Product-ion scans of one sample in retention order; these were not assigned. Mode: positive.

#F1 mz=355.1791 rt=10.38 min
| peak_mz | height (%) |
| --- | --- |
| 129.0385 | 6 |
| 165.0250 | 5 |
| 199.0899 | 5 |
| 297.1355 | 5 |
| 353.1573 | 19 |
| 355.1782 | 100 |

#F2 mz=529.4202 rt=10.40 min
| peak_mz | height (%) |
| --- | --- |
| 123.0533 | 9 |
| 181.0648 | 8 |
| 182.0624 | 6 |
| 197.0643 | 6 |
| 209.0576 | 8 |
| 253.0968 | 6 |
| 265.0898 | 6 |
| 283.2536 | 8 |
| 284.2525 | 6 |
| 527.2835 | 6 |
| 527.4047 | 15 |
| 529.4177 | 100 |

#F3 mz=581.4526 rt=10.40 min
| peak_mz | height (%) |
| --- | --- |
| 95.0530 | 3 |
| 175.1269 | 3 |
| 323.1884 | 25 |
| 324.1857 | 8 |
| 325.2032 | 15 |
| 326.2080 | 4 |
| 327.2202 | 11 |
| 329.2312 | 5 |
| 578.4363 | 6 |
| 578.4949 | 3 |
| 579.3618 | 4 |
| 579.4375 | 92 |
| 579.6607 | 3 |
| 581.4521 | 100 |

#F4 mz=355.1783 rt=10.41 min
| peak_mz | height (%) |
| --- | --- |
| 99.0122 | 3 |
| 109.0735 | 5 |
| 121.0746 | 5 |
| 129.0383 | 4 |
| 201.1519 | 4 |
| 223.0746 | 4 |
| 295.1206 | 4 |
| 353.1562 | 5 |
| 355.1778 | 100 |

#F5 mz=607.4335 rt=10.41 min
| peak_mz | height (%) |
| --- | --- |
| 177.0649 | 2 |
| 187.1265 | 2 |
| 296.3237 | 2 |
| 323.1903 | 3 |
| 341.1978 | 2 |
| 351.1838 | 18 |
| 352.1878 | 7 |
| 353.1933 | 3 |
| 604.4205 | 3 |
| 604.5016 | 3 |
| 605.3132 | 2 |
| 605.3693 | 2 |
| 605.4532 | 6 |
| 607.4337 | 100 |

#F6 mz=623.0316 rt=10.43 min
| peak_mz | height (%) |
| --- | --- |
| 323.1873 | 100 |
| 324.1926 | 15 |
| 341.1989 | 21 |
| 367.2146 | 7 |
| 393.9620 | 12 |
| 413.9711 | 8 |
| 415.9649 | 8 |
| 455.9792 | 11 |
| 475.9922 | 15 |
| 477.9861 | 19 |
| 540.0032 | 51 |
| 558.0157 | 17 |
| 563.4410 | 8 |
| 623.0326 | 61 |

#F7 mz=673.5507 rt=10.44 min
| peak_mz | height (%) |
| --- | --- |
| 123.0883 | 3 |
| 135.0914 | 2 |
| 137.0435 | 2 |
| 147.0909 | 2 |
| 149.1088 | 2 |
| 163.1245 | 2 |
| 381.3427 | 3 |
| 417.3025 | 62 |
| 418.3037 | 13 |
| 670.5117 | 2 |
| 670.5468 | 3 |
| 671.5067 | 4 |
| 671.5565 | 5 |
| 673.5491 | 100 |

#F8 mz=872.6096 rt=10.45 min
| peak_mz | height (%) |
| --- | --- |
| 104.0765 | 16 |
| 132.0751 | 8 |
| 207.9806 | 2 |
| 544.3632 | 3 |
| 593.2719 | 2 |
| 594.2814 | 2 |
| 685.6167 | 7 |
| 686.6176 | 2 |
| 806.6149 | 7 |
| 807.6225 | 4 |
| 869.5571 | 2 |
| 869.6567 | 2 |
| 870.6385 | 2 |
| 872.6063 | 100 |

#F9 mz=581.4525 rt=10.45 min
| peak_mz | height (%) |
| --- | --- |
| 163.1249 | 2 |
| 303.2252 | 1 |
| 323.1871 | 5 |
| 324.1919 | 2 |
| 325.2001 | 8 |
| 326.2075 | 3 |
| 327.1796 | 1 |
| 327.2250 | 2 |
| 329.2353 | 2 |
| 474.3117 | 2 |
| 578.4231 | 13 |
| 578.5045 | 3 |
| 579.4340 | 23 |
| 581.4528 | 100 |

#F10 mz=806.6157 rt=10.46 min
| peak_mz | height (%) |
| --- | --- |
| 184.0508 | 3 |
| 496.3270 | 1 |
| 802.6236 | 1 |
| 803.6169 | 3 |
| 804.6179 | 1 |
| 806.6155 | 100 |

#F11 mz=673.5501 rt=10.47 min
| peak_mz | height (%) |
| --- | --- |
| 123.0879 | 5 |
| 147.0927 | 6 |
| 161.1080 | 7 |
| 175.1256 | 4 |
| 257.2101 | 4 |
| 381.3434 | 12 |
| 382.3460 | 4 |
| 417.3008 | 32 |
| 418.2722 | 4 |
| 418.3065 | 10 |
| 610.5203 | 8 |
| 670.5588 | 5 |
| 671.5606 | 4 |
| 673.5483 | 100 |

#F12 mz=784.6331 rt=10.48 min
| peak_mz | height (%) |
| --- | --- |
| 259.2263 | 18 |
| 276.2548 | 100 |
| 277.2573 | 21 |
| 294.2657 | 12 |
| 328.3109 | 20 |
| 394.3601 | 5 |
| 424.3723 | 13 |
| 586.5550 | 33 |
| 587.5601 | 18 |
| 588.5683 | 8 |
| 604.5662 | 18 |
| 605.5709 | 9 |
| 766.6225 | 12 |
| 767.6227 | 9 |

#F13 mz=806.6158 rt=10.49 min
| peak_mz | height (%) |
| --- | --- |
| 184.0530 | 1 |
| 496.3215 | 1 |
| 738.5696 | 1 |
| 803.6248 | 1 |
| 804.6245 | 1 |
| 806.6161 | 100 |

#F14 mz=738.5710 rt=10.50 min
| peak_mz | height (%) |
| --- | --- |
| 184.0524 | 3 |
| 358.2994 | 20 |
| 359.3040 | 5 |
| 361.2672 | 3 |
| 408.2834 | 2 |
| 482.3249 | 30 |
| 483.3284 | 8 |
| 484.3264 | 3 |
| 614.5496 | 30 |
| 615.5521 | 15 |
| 616.5539 | 3 |
| 663.5266 | 4 |
| 664.5308 | 4 |
| 738.5713 | 100 |

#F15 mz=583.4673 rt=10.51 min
| peak_mz | height (%) |
| --- | --- |
| 325.2030 | 22 |
| 326.2065 | 4 |
| 580.4395 | 3 |
| 581.4534 | 100 |
| 583.4648 | 16 |

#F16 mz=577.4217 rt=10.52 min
| peak_mz | height (%) |
| --- | --- |
| 95.0526 | 2 |
| 163.0523 | 5 |
| 321.1715 | 9 |
| 322.1701 | 2 |
| 323.1859 | 5 |
| 324.1898 | 2 |
| 325.2036 | 19 |
| 326.2035 | 3 |
| 339.1818 | 5 |
| 340.1887 | 2 |
| 574.4505 | 3 |
| 575.4063 | 2 |
| 575.4603 | 3 |
| 577.4221 | 100 |

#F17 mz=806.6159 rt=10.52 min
| peak_mz | height (%) |
| --- | --- |
| 147.0928 | 1 |
| 184.0514 | 2 |
| 196.0528 | 1 |
| 203.1631 | 1 |
| 482.3275 | 1 |
| 496.3211 | 1 |
| 614.5432 | 1 |
| 738.5678 | 5 |
| 739.5756 | 3 |
| 740.5638 | 1 |
| 803.6136 | 3 |
| 803.6745 | 1 |
| 804.6124 | 2 |
| 806.6158 | 100 |

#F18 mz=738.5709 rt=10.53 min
| peak_mz | height (%) |
| --- | --- |
| 184.0505 | 4 |
| 358.2976 | 29 |
| 359.3002 | 7 |
| 361.2650 | 4 |
| 407.2773 | 5 |
| 408.2794 | 3 |
| 482.3223 | 49 |
| 483.3275 | 11 |
| 484.3185 | 4 |
| 614.5482 | 34 |
| 615.5486 | 14 |
| 664.5294 | 3 |
| 735.5370 | 3 |
| 738.5698 | 100 |

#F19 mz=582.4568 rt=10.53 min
| peak_mz | height (%) |
| --- | --- |
| 282.2660 | 1 |
| 323.1843 | 6 |
| 324.1963 | 2 |
| 325.2029 | 43 |
| 326.2068 | 13 |
| 327.2136 | 3 |
| 329.2330 | 2 |
| 563.4404 | 4 |
| 579.4346 | 23 |
| 580.4379 | 15 |
| 580.6419 | 3 |
| 582.4562 | 100 |

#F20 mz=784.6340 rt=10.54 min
| peak_mz | height (%) |
| --- | --- |
| 184.0515 | 15 |
| 259.2267 | 32 |
| 276.2548 | 100 |
| 277.2561 | 14 |
| 328.3093 | 26 |
| 375.2445 | 50 |
| 376.2450 | 18 |
| 586.5536 | 35 |
| 587.5603 | 24 |
| 604.5667 | 21 |
| 781.5349 | 13 |
| 781.5862 | 13 |
| 782.5820 | 14 |
| 784.6302 | 45 |

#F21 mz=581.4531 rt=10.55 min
| peak_mz | height (%) |
| --- | --- |
| 181.0634 | 1 |
| 323.1858 | 9 |
| 324.1917 | 2 |
| 325.2039 | 25 |
| 326.2072 | 6 |
| 327.1806 | 2 |
| 563.4411 | 2 |
| 578.4265 | 8 |
| 578.5862 | 2 |
| 578.6685 | 2 |
| 579.3557 | 2 |
| 579.4401 | 27 |
| 579.5838 | 2 |
| 581.4525 | 100 |

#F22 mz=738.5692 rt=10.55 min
| peak_mz | height (%) |
| --- | --- |
| 163.9839 | 5 |
| 315.1776 | 4 |
| 358.3005 | 26 |
| 361.2654 | 5 |
| 375.2380 | 4 |
| 482.3228 | 54 |
| 483.3294 | 17 |
| 484.3212 | 6 |
| 614.5479 | 28 |
| 615.5505 | 10 |
| 695.5073 | 5 |
| 735.5024 | 5 |
| 735.5486 | 6 |
| 738.5707 | 100 |

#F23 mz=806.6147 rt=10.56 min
| peak_mz | height (%) |
| --- | --- |
| 104.0781 | 2 |
| 184.0511 | 6 |
| 293.1253 | 2 |
| 360.2055 | 3 |
| 456.3982 | 2 |
| 482.3253 | 3 |
| 738.5703 | 11 |
| 739.5729 | 3 |
| 741.5707 | 2 |
| 802.6339 | 2 |
| 803.6246 | 8 |
| 804.6223 | 4 |
| 804.6748 | 6 |
| 806.6149 | 100 |

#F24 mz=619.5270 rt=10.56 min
| peak_mz | height (%) |
| --- | --- |
| 331.9413 | 9 |
| 363.2775 | 41 |
| 364.2817 | 9 |
| 413.9660 | 10 |
| 455.9838 | 9 |
| 475.9882 | 14 |
| 477.9815 | 27 |
| 540.0042 | 79 |
| 558.0142 | 23 |
| 560.5013 | 19 |
| 561.5038 | 11 |
| 616.5037 | 8 |
| 617.4775 | 18 |
| 619.5253 | 100 |

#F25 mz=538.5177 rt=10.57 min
| peak_mz | height (%) |
| --- | --- |
| 252.2520 | 11 |
| 253.2557 | 2 |
| 256.2486 | 3 |
| 264.2538 | 100 |
| 265.2566 | 19 |
| 282.2654 | 18 |
| 283.2660 | 3 |
| 536.6121 | 5 |

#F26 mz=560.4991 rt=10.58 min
| peak_mz | height (%) |
| --- | --- |
| 81.0351 | 1 |
| 139.0445 | 1 |
| 165.0673 | 1 |
| 175.1264 | 1 |
| 209.0983 | 2 |
| 302.2701 | 2 |
| 303.1822 | 4 |
| 325.2023 | 1 |
| 513.4260 | 1 |
| 519.2570 | 1 |
| 557.4492 | 8 |
| 558.4504 | 6 |
| 558.5234 | 4 |
| 560.4993 | 100 |

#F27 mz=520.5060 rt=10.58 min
| peak_mz | height (%) |
| --- | --- |
| 121.0711 | 2 |
| 235.1101 | 2 |
| 252.2502 | 12 |
| 256.2512 | 4 |
| 264.2535 | 100 |
| 265.2571 | 25 |
| 280.2544 | 2 |
| 282.2659 | 19 |
| 283.2705 | 7 |
| 463.2391 | 2 |
| 517.3590 | 2 |
| 518.3801 | 3 |

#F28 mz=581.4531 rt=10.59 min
| peak_mz | height (%) |
| --- | --- |
| 264.2548 | 3 |
| 277.1228 | 2 |
| 282.2656 | 3 |
| 323.1851 | 9 |
| 324.1884 | 4 |
| 325.2027 | 22 |
| 326.2066 | 4 |
| 365.1927 | 2 |
| 538.4579 | 2 |
| 578.4318 | 4 |
| 578.5848 | 3 |
| 579.3064 | 2 |
| 579.4365 | 43 |
| 581.4529 | 100 |

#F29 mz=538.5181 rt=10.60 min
| peak_mz | height (%) |
| --- | --- |
| 252.2523 | 14 |
| 256.2483 | 3 |
| 264.2534 | 100 |
| 265.2565 | 19 |
| 282.2643 | 20 |
| 283.2672 | 4 |
| 536.6102 | 14 |

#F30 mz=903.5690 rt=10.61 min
| peak_mz | height (%) |
| --- | --- |
| 503.2381 | 12 |
| 537.2464 | 19 |
| 538.2549 | 36 |
| 539.2596 | 19 |
| 565.2468 | 27 |
| 566.2484 | 10 |
| 607.2519 | 22 |
| 608.2553 | 9 |
| 624.2570 | 13 |
| 625.2654 | 100 |
| 626.2660 | 46 |
| 885.5576 | 33 |
| 886.5659 | 17 |
| 903.5696 | 90 |

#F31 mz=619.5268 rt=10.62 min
| peak_mz | height (%) |
| --- | --- |
| 331.9407 | 9 |
| 363.2767 | 42 |
| 367.2170 | 9 |
| 393.9607 | 11 |
| 413.9682 | 14 |
| 455.9832 | 18 |
| 475.9868 | 18 |
| 477.9819 | 43 |
| 540.0039 | 96 |
| 541.0027 | 8 |
| 558.0118 | 32 |
| 616.4731 | 15 |
| 617.4762 | 21 |
| 619.5266 | 100 |

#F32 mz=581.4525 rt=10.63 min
| peak_mz | height (%) |
| --- | --- |
| 282.2609 | 4 |
| 323.1853 | 5 |
| 325.2017 | 26 |
| 326.2061 | 6 |
| 327.2187 | 8 |
| 328.2170 | 4 |
| 511.3768 | 4 |
| 537.4602 | 12 |
| 538.4668 | 4 |
| 578.4429 | 4 |
| 578.6656 | 5 |
| 579.3502 | 5 |
| 579.4366 | 25 |
| 581.4526 | 100 |

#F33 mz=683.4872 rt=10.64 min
| peak_mz | height (%) |
| --- | --- |
| 275.1106 | 7 |
| 360.2771 | 13 |
| 361.2805 | 6 |
| 362.2937 | 9 |
| 399.2446 | 11 |
| 400.2446 | 6 |
| 424.2793 | 38 |
| 425.2823 | 7 |
| 616.5306 | 24 |
| 617.5342 | 14 |
| 680.5276 | 100 |
| 681.3267 | 4 |
| 681.5300 | 57 |
| 683.4886 | 27 |

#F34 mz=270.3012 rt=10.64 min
| peak_mz | height (%) |
| --- | --- |
| 69.0334 | 3 |
| 83.0517 | 7 |
| 85.0676 | 3 |
| 102.0955 | 4 |
| 114.1012 | 3 |
| 142.1321 | 3 |
| 159.0942 | 5 |
| 186.1991 | 44 |
| 188.2138 | 3 |
| 213.1428 | 3 |
| 226.2348 | 14 |
| 227.2403 | 3 |
| 270.3015 | 100 |

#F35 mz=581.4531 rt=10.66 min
| peak_mz | height (%) |
| --- | --- |
| 123.0135 | 5 |
| 295.1425 | 4 |
| 323.1873 | 6 |
| 325.2023 | 18 |
| 327.2168 | 35 |
| 328.2219 | 7 |
| 511.3712 | 6 |
| 537.4613 | 20 |
| 538.4651 | 11 |
| 578.4183 | 5 |
| 578.5831 | 9 |
| 579.4342 | 35 |
| 579.4913 | 5 |
| 581.4541 | 100 |

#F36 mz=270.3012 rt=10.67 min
| peak_mz | height (%) |
| --- | --- |
| 69.0318 | 3 |
| 85.0686 | 4 |
| 97.0698 | 3 |
| 119.0561 | 2 |
| 159.0953 | 2 |
| 175.1233 | 2 |
| 181.0800 | 2 |
| 186.1999 | 33 |
| 187.2042 | 3 |
| 217.0052 | 2 |
| 226.2334 | 16 |
| 230.1240 | 3 |
| 268.2482 | 8 |
| 270.3021 | 100 |

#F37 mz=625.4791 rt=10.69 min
| peak_mz | height (%) |
| --- | --- |
| 331.9448 | 4 |
| 369.2324 | 3 |
| 393.9637 | 3 |
| 413.9676 | 2 |
| 477.9842 | 3 |
| 527.4105 | 3 |
| 540.0045 | 15 |
| 558.0182 | 5 |
| 565.4588 | 9 |
| 566.4656 | 4 |
| 622.0281 | 100 |
| 623.0310 | 25 |
| 623.4636 | 7 |
| 625.4803 | 74 |

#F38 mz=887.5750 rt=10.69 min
| peak_mz | height (%) |
| --- | --- |
| 531.2324 | 5 |
| 549.2475 | 11 |
| 591.2595 | 100 |
| 592.2628 | 42 |
| 593.2637 | 7 |
| 608.2615 | 15 |
| 609.2678 | 53 |
| 610.2746 | 18 |
| 611.2784 | 7 |
| 818.6118 | 5 |
| 869.5681 | 9 |
| 870.5649 | 11 |
| 885.5494 | 6 |
| 887.5684 | 27 |

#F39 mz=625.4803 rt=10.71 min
| peak_mz | height (%) |
| --- | --- |
| 99.0124 | 4 |
| 393.9658 | 4 |
| 413.9706 | 4 |
| 475.9875 | 6 |
| 477.9852 | 5 |
| 540.0013 | 15 |
| 558.0182 | 5 |
| 565.4591 | 13 |
| 566.4609 | 5 |
| 622.0285 | 100 |
| 623.0319 | 27 |
| 623.4689 | 4 |
| 623.5116 | 4 |
| 625.4797 | 86 |

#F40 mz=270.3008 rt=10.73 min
| peak_mz | height (%) |
| --- | --- |
| 102.0967 | 5 |
| 105.0400 | 2 |
| 121.0723 | 3 |
| 131.0582 | 2 |
| 145.0763 | 2 |
| 184.1830 | 2 |
| 185.1820 | 3 |
| 186.2018 | 20 |
| 187.2050 | 7 |
| 226.2340 | 15 |
| 227.2356 | 3 |
| 230.1219 | 5 |
| 254.2329 | 3 |
| 270.3012 | 100 |

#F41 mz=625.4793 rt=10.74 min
| peak_mz | height (%) |
| --- | --- |
| 84.9957 | 2 |
| 393.9606 | 3 |
| 455.9806 | 4 |
| 475.9899 | 3 |
| 477.9873 | 4 |
| 540.0019 | 12 |
| 541.0099 | 4 |
| 558.0193 | 5 |
| 565.4581 | 5 |
| 622.0278 | 100 |
| 623.0311 | 27 |
| 623.4639 | 4 |
| 623.5050 | 2 |
| 625.4802 | 25 |

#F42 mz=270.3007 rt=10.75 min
| peak_mz | height (%) |
| --- | --- |
| 102.0979 | 3 |
| 133.0735 | 2 |
| 143.0599 | 2 |
| 171.0699 | 2 |
| 184.1883 | 3 |
| 186.2010 | 28 |
| 187.2071 | 3 |
| 204.0415 | 3 |
| 226.2359 | 11 |
| 230.1218 | 3 |
| 231.8416 | 2 |
| 270.3015 | 100 |

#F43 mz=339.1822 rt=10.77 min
| peak_mz | height (%) |
| --- | --- |
| 186.0820 | 13 |
| 205.0600 | 12 |
| 223.0754 | 17 |
| 263.1434 | 19 |
| 279.1331 | 15 |
| 337.1133 | 20 |
| 337.1650 | 15 |
| 339.1841 | 100 |

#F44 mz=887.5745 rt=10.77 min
| peak_mz | height (%) |
| --- | --- |
| 531.2354 | 10 |
| 549.2456 | 10 |
| 559.2330 | 7 |
| 591.2596 | 100 |
| 592.2620 | 42 |
| 593.2662 | 9 |
| 608.2617 | 19 |
| 609.2692 | 48 |
| 610.2722 | 22 |
| 820.6312 | 8 |
| 869.5632 | 9 |
| 870.5673 | 7 |
| 885.5587 | 13 |
| 887.5733 | 31 |

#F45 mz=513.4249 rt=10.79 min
| peak_mz | height (%) |
| --- | --- |
| 101.0430 | 1 |
| 228.2095 | 1 |
| 251.0750 | 1 |
| 256.2494 | 9 |
| 274.2545 | 1 |
| 282.2666 | 2 |
| 283.2497 | 8 |
| 311.2790 | 2 |
| 341.1602 | 1 |
| 356.3778 | 6 |
| 357.3849 | 1 |
| 358.3827 | 1 |
| 513.4242 | 100 |

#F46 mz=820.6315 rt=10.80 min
| peak_mz | height (%) |
| --- | --- |
| 146.9579 | 1 |
| 184.0514 | 1 |
| 613.5579 | 1 |
| 635.5384 | 1 |
| 640.5605 | 1 |
| 759.5325 | 2 |
| 760.5369 | 2 |
| 761.5396 | 1 |
| 817.5964 | 2 |
| 818.6122 | 5 |
| 820.6312 | 100 |

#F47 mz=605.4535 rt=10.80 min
| peak_mz | height (%) |
| --- | --- |
| 213.1439 | 3 |
| 224.1029 | 3 |
| 321.1720 | 10 |
| 339.1834 | 4 |
| 340.1905 | 3 |
| 347.2453 | 5 |
| 543.4736 | 3 |
| 545.4846 | 3 |
| 602.4956 | 3 |
| 602.5605 | 7 |
| 603.4058 | 5 |
| 603.4966 | 19 |
| 603.6058 | 3 |
| 605.4537 | 100 |

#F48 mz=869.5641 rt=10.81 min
| peak_mz | height (%) |
| --- | --- |
| 104.0765 | 13 |
| 132.0743 | 5 |
| 533.2506 | 4 |
| 534.2587 | 1 |
| 544.3599 | 2 |
| 591.2597 | 54 |
| 592.2627 | 22 |
| 593.2745 | 11 |
| 594.2822 | 3 |
| 685.6123 | 3 |
| 769.6334 | 1 |
| 867.6646 | 2 |
| 867.7300 | 1 |
| 869.5613 | 100 |

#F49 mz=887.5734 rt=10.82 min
| peak_mz | height (%) |
| --- | --- |
| 531.2362 | 12 |
| 532.2390 | 4 |
| 549.2473 | 9 |
| 559.2332 | 10 |
| 560.2356 | 4 |
| 591.2593 | 100 |
| 592.2633 | 41 |
| 593.2654 | 7 |
| 608.2629 | 15 |
| 609.2704 | 48 |
| 610.2736 | 18 |
| 869.5623 | 11 |
| 870.5670 | 7 |
| 887.5732 | 23 |

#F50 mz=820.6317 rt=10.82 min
| peak_mz | height (%) |
| --- | --- |
| 131.0592 | 1 |
| 146.9561 | 1 |
| 184.0533 | 3 |
| 289.1590 | 1 |
| 635.5352 | 1 |
| 759.5348 | 3 |
| 760.5385 | 2 |
| 761.5411 | 1 |
| 817.6085 | 3 |
| 818.6086 | 4 |
| 820.6309 | 100 |

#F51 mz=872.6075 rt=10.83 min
| peak_mz | height (%) |
| --- | --- |
| 104.0766 | 17 |
| 132.0742 | 7 |
| 531.2394 | 2 |
| 533.2516 | 22 |
| 534.2556 | 6 |
| 591.2598 | 50 |
| 592.2655 | 45 |
| 593.2732 | 57 |
| 594.2779 | 19 |
| 595.2808 | 6 |
| 685.6153 | 2 |
| 869.5622 | 74 |
| 870.5665 | 61 |
| 872.5987 | 100 |

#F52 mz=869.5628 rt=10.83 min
| peak_mz | height (%) |
| --- | --- |
| 104.0765 | 9 |
| 132.0751 | 5 |
| 533.2543 | 28 |
| 534.2546 | 7 |
| 535.2526 | 2 |
| 544.3640 | 1 |
| 565.2800 | 1 |
| 591.2620 | 50 |
| 592.2661 | 42 |
| 593.2742 | 69 |
| 594.2782 | 22 |
| 595.2787 | 4 |
| 869.5626 | 100 |

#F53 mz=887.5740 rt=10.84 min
| peak_mz | height (%) |
| --- | --- |
| 531.2369 | 12 |
| 532.2399 | 5 |
| 549.2499 | 8 |
| 559.2333 | 10 |
| 591.2593 | 100 |
| 592.2629 | 41 |
| 593.2676 | 10 |
| 608.2625 | 14 |
| 609.2703 | 46 |
| 610.2736 | 19 |
| 611.2764 | 4 |
| 869.5620 | 11 |
| 870.5654 | 7 |
| 887.5730 | 22 |

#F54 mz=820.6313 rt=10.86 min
| peak_mz | height (%) |
| --- | --- |
| 146.9599 | 4 |
| 184.0499 | 3 |
| 349.1496 | 2 |
| 383.3564 | 2 |
| 613.5546 | 3 |
| 635.5467 | 2 |
| 636.5417 | 2 |
| 759.5341 | 16 |
| 760.5356 | 6 |
| 761.5383 | 2 |
| 817.6167 | 6 |
| 818.6146 | 14 |
| 818.7148 | 2 |
| 820.6302 | 100 |

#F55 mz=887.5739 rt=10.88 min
| peak_mz | height (%) |
| --- | --- |
| 531.2366 | 12 |
| 532.2386 | 4 |
| 549.2478 | 8 |
| 559.2343 | 9 |
| 591.2597 | 100 |
| 592.2623 | 40 |
| 593.2642 | 8 |
| 608.2640 | 13 |
| 609.2695 | 48 |
| 610.2731 | 19 |
| 611.2774 | 4 |
| 869.5676 | 12 |
| 870.5643 | 7 |
| 887.5737 | 26 |

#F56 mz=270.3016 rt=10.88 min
| peak_mz | height (%) |
| --- | --- |
| 81.0361 | 2 |
| 102.0964 | 2 |
| 186.2004 | 32 |
| 187.2013 | 2 |
| 226.2343 | 10 |
| 227.2452 | 2 |
| 230.1252 | 3 |
| 254.2306 | 4 |
| 268.2162 | 2 |
| 268.2475 | 6 |
| 270.3008 | 100 |

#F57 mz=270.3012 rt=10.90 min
| peak_mz | height (%) |
| --- | --- |
| 100.0818 | 5 |
| 102.0950 | 5 |
| 119.0561 | 2 |
| 128.1159 | 2 |
| 147.0929 | 2 |
| 184.1857 | 6 |
| 186.2004 | 34 |
| 187.2054 | 8 |
| 204.0468 | 2 |
| 226.2342 | 16 |
| 227.2376 | 3 |
| 254.2296 | 2 |
| 268.2480 | 2 |
| 270.3013 | 100 |

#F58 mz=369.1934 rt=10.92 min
| peak_mz | height (%) |
| --- | --- |
| 131.0596 | 6 |
| 165.0686 | 7 |
| 181.0617 | 8 |
| 295.1388 | 5 |
| 337.1684 | 6 |
| 367.1476 | 7 |
| 367.1802 | 8 |
| 369.1940 | 100 |

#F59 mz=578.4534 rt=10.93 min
| peak_mz | height (%) |
| --- | --- |
| 196.0743 | 100 |
| 197.0771 | 8 |
| 575.5004 | 3 |
| 578.4539 | 59 |

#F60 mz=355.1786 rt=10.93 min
| peak_mz | height (%) |
| --- | --- |
| 237.0932 | 5 |
| 286.9757 | 5 |
| 295.1334 | 5 |
| 337.1721 | 6 |
| 353.1649 | 7 |
| 355.1794 | 100 |

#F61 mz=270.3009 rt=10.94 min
| peak_mz | height (%) |
| --- | --- |
| 100.0846 | 2 |
| 121.0756 | 2 |
| 159.0898 | 2 |
| 184.1878 | 5 |
| 186.2013 | 37 |
| 187.2026 | 2 |
| 226.2353 | 8 |
| 230.1189 | 3 |
| 254.2292 | 2 |
| 268.2511 | 5 |
| 270.3005 | 100 |

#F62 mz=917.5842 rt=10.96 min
| peak_mz | height (%) |
| --- | --- |
| 503.2403 | 9 |
| 552.2705 | 12 |
| 579.2605 | 37 |
| 580.2659 | 18 |
| 606.2468 | 9 |
| 607.2546 | 33 |
| 608.2585 | 11 |
| 639.2816 | 71 |
| 640.2849 | 30 |
| 799.5587 | 8 |
| 885.5582 | 48 |
| 886.5603 | 34 |
| 887.5652 | 9 |
| 917.5841 | 100 |

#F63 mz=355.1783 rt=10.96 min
| peak_mz | height (%) |
| --- | --- |
| 167.1266 | 5 |
| 292.2960 | 6 |
| 353.1626 | 8 |
| 355.1773 | 100 |

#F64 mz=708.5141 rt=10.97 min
| peak_mz | height (%) |
| --- | --- |
| 439.1966 | 11 |
| 495.2618 | 84 |
| 496.2653 | 29 |
| 497.2657 | 5 |
| 551.3261 | 91 |
| 552.3294 | 40 |
| 553.3328 | 7 |
| 607.3909 | 100 |
| 608.3934 | 39 |
| 609.3975 | 13 |
| 663.4549 | 76 |
| 664.4573 | 35 |
| 665.4650 | 11 |
| 708.5129 | 4 |

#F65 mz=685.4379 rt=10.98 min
| peak_mz | height (%) |
| --- | --- |
| 685.4374 | 100 |

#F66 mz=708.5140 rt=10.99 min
| peak_mz | height (%) |
| --- | --- |
| 439.1956 | 14 |
| 440.1983 | 4 |
| 495.2632 | 83 |
| 496.2666 | 26 |
| 497.2695 | 7 |
| 551.3275 | 95 |
| 552.3303 | 36 |
| 553.3341 | 8 |
| 607.3912 | 100 |
| 608.3947 | 44 |
| 609.3961 | 8 |
| 663.4537 | 80 |
| 664.4568 | 38 |
| 665.4647 | 8 |

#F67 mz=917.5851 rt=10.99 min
| peak_mz | height (%) |
| --- | --- |
| 503.2404 | 11 |
| 521.2515 | 9 |
| 552.2729 | 13 |
| 565.2452 | 16 |
| 579.2612 | 48 |
| 580.2626 | 22 |
| 606.2474 | 9 |
| 607.2545 | 27 |
| 608.2596 | 12 |
| 639.2820 | 79 |
| 640.2857 | 33 |
| 885.5583 | 45 |
| 886.5620 | 31 |
| 917.5853 | 100 |

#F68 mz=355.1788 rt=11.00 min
| peak_mz | height (%) |
| --- | --- |
| 89.0272 | 5 |
| 123.0513 | 6 |
| 179.0820 | 7 |
| 213.0792 | 7 |
| 265.0864 | 5 |
| 353.1607 | 8 |
| 353.1936 | 12 |
| 355.1788 | 100 |

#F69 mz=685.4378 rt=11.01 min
| peak_mz | height (%) |
| --- | --- |
| 685.4378 | 100 |

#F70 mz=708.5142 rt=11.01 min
| peak_mz | height (%) |
| --- | --- |
| 439.1982 | 14 |
| 440.2021 | 3 |
| 495.2627 | 81 |
| 496.2668 | 28 |
| 497.2687 | 5 |
| 551.3275 | 100 |
| 552.3299 | 40 |
| 553.3340 | 8 |
| 607.3909 | 94 |
| 608.3940 | 43 |
| 609.3982 | 8 |
| 663.4552 | 75 |
| 664.4598 | 40 |
| 665.4611 | 9 |

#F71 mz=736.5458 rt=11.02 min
| peak_mz | height (%) |
| --- | --- |
| 74.0612 | 100 |
| 161.1105 | 8 |
| 163.9840 | 12 |
| 361.2643 | 16 |
| 432.3158 | 11 |
| 480.3179 | 8 |
| 495.2604 | 8 |
| 551.3216 | 8 |
| 663.4669 | 10 |
| 669.5421 | 9 |
| 673.5521 | 8 |
| 695.4940 | 13 |
| 733.5662 | 14 |
| 734.5771 | 13 |

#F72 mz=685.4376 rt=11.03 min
| peak_mz | height (%) |
| --- | --- |
| 685.4376 | 100 |

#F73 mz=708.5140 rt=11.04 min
| peak_mz | height (%) |
| --- | --- |
| 439.1980 | 15 |
| 440.2018 | 3 |
| 495.2628 | 80 |
| 496.2665 | 29 |
| 497.2682 | 4 |
| 551.3276 | 100 |
| 552.3311 | 36 |
| 553.3346 | 6 |
| 607.3911 | 93 |
| 608.3940 | 40 |
| 609.3978 | 7 |
| 663.4551 | 73 |
| 664.4575 | 32 |
| 665.4622 | 9 |

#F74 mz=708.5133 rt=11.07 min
| peak_mz | height (%) |
| --- | --- |
| 439.1963 | 19 |
| 495.2622 | 97 |
| 496.2677 | 24 |
| 551.3275 | 100 |
| 552.3297 | 36 |
| 553.3351 | 4 |
| 607.3914 | 92 |
| 608.3940 | 44 |
| 609.3937 | 9 |
| 639.4978 | 7 |
| 663.4534 | 83 |
| 664.4570 | 35 |
| 706.5464 | 4 |
| 708.5189 | 4 |

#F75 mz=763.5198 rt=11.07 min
| peak_mz | height (%) |
| --- | --- |
| 101.0396 | 100 |
| 102.0946 | 5 |
| 146.9559 | 7 |
| 184.0521 | 4 |
| 197.0599 | 5 |
| 377.2253 | 5 |
| 378.2289 | 5 |
| 379.2266 | 4 |
| 627.4269 | 4 |
| 707.5021 | 5 |
| 709.5074 | 7 |
| 760.5928 | 30 |
| 761.5451 | 11 |
| 761.5898 | 11 |

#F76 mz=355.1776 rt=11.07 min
| peak_mz | height (%) |
| --- | --- |
| 165.0284 | 4 |
| 339.1762 | 4 |
| 353.1701 | 10 |
| 355.1788 | 100 |

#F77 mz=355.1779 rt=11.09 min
| peak_mz | height (%) |
| --- | --- |
| 179.0473 | 4 |
| 184.9592 | 4 |
| 254.1207 | 4 |
| 310.3286 | 5 |
| 337.1706 | 4 |
| 353.1532 | 7 |
| 355.1777 | 100 |

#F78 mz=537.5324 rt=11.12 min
| peak_mz | height (%) |
| --- | --- |
| 281.2816 | 18 |
| 282.2658 | 100 |
| 283.2695 | 19 |
| 299.2934 | 22 |
| 300.2982 | 6 |
| 537.5362 | 3 |

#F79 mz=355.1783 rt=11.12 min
| peak_mz | height (%) |
| --- | --- |
| 353.1508 | 5 |
| 355.1779 | 100 |

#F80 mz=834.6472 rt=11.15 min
| peak_mz | height (%) |
| --- | --- |
| 833.6451 | 1 |
| 834.6464 | 100 |

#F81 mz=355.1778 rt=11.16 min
| peak_mz | height (%) |
| --- | --- |
| 181.0651 | 6 |
| 183.0502 | 5 |
| 295.1558 | 4 |
| 353.1456 | 13 |
| 355.1777 | 100 |

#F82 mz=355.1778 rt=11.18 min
| peak_mz | height (%) |
| --- | --- |
| 237.0920 | 4 |
| 295.1338 | 4 |
| 353.1478 | 6 |
| 355.1771 | 100 |

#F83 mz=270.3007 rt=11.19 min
| peak_mz | height (%) |
| --- | --- |
| 69.0331 | 3 |
| 96.0421 | 2 |
| 100.0841 | 3 |
| 102.1012 | 3 |
| 168.9613 | 2 |
| 186.2009 | 32 |
| 187.2043 | 4 |
| 226.2359 | 16 |
| 227.2367 | 2 |
| 230.1196 | 6 |
| 254.2285 | 3 |
| 270.3013 | 100 |

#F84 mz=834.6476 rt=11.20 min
| peak_mz | height (%) |
| --- | --- |
| 831.6127 | 1 |
| 834.6476 | 100 |

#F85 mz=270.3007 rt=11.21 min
| peak_mz | height (%) |
| --- | --- |
| 83.0527 | 2 |
| 86.0245 | 2 |
| 102.0960 | 5 |
| 105.0385 | 2 |
| 184.1799 | 5 |
| 185.1881 | 3 |
| 186.1998 | 41 |
| 187.2027 | 5 |
| 226.2355 | 18 |
| 230.1166 | 2 |
| 254.2291 | 2 |
| 268.2476 | 5 |
| 270.3010 | 100 |

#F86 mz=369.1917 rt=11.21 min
| peak_mz | height (%) |
| --- | --- |
| 149.0730 | 5 |
| 237.0860 | 9 |
| 325.1228 | 5 |
| 353.1569 | 5 |
| 367.2339 | 5 |
| 369.1929 | 100 |

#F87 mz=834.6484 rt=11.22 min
| peak_mz | height (%) |
| --- | --- |
| 503.4036 | 1 |
| 768.5942 | 1 |
| 821.6312 | 1 |
| 831.6130 | 2 |
| 831.7294 | 1 |
| 832.1301 | 1 |
| 832.6519 | 1 |
| 832.7028 | 1 |
| 834.6479 | 100 |

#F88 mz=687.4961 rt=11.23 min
| peak_mz | height (%) |
| --- | --- |
| 279.1065 | 100 |
| 280.1091 | 8 |
| 281.1130 | 2 |
| 685.4362 | 40 |
| 685.5645 | 2 |
| 687.4972 | 92 |

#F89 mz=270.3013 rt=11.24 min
| peak_mz | height (%) |
| --- | --- |
| 83.0518 | 3 |
| 102.0944 | 3 |
| 145.0756 | 2 |
| 179.0979 | 2 |
| 184.1832 | 5 |
| 186.2004 | 35 |
| 187.2028 | 2 |
| 226.2347 | 11 |
| 227.1582 | 2 |
| 227.2391 | 2 |
| 254.2318 | 5 |
| 268.2502 | 2 |
| 270.3016 | 100 |

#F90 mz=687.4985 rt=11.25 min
| peak_mz | height (%) |
| --- | --- |
| 279.1063 | 100 |
| 280.1095 | 14 |
| 685.4377 | 38 |
| 687.4981 | 78 |

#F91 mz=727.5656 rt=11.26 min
| peak_mz | height (%) |
| --- | --- |
| 132.0739 | 2 |
| 279.1078 | 3 |
| 315.1761 | 3 |
| 319.1772 | 64 |
| 320.1786 | 12 |
| 428.3668 | 3 |
| 588.5383 | 8 |
| 685.4370 | 34 |
| 686.4412 | 8 |
| 687.4401 | 6 |
| 687.4994 | 4 |
| 724.5647 | 7 |
| 725.5518 | 3 |
| 727.5668 | 100 |

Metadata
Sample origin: Lobophytum sp.
Instrument: maXis
This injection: material: soft coral extract
Dataset: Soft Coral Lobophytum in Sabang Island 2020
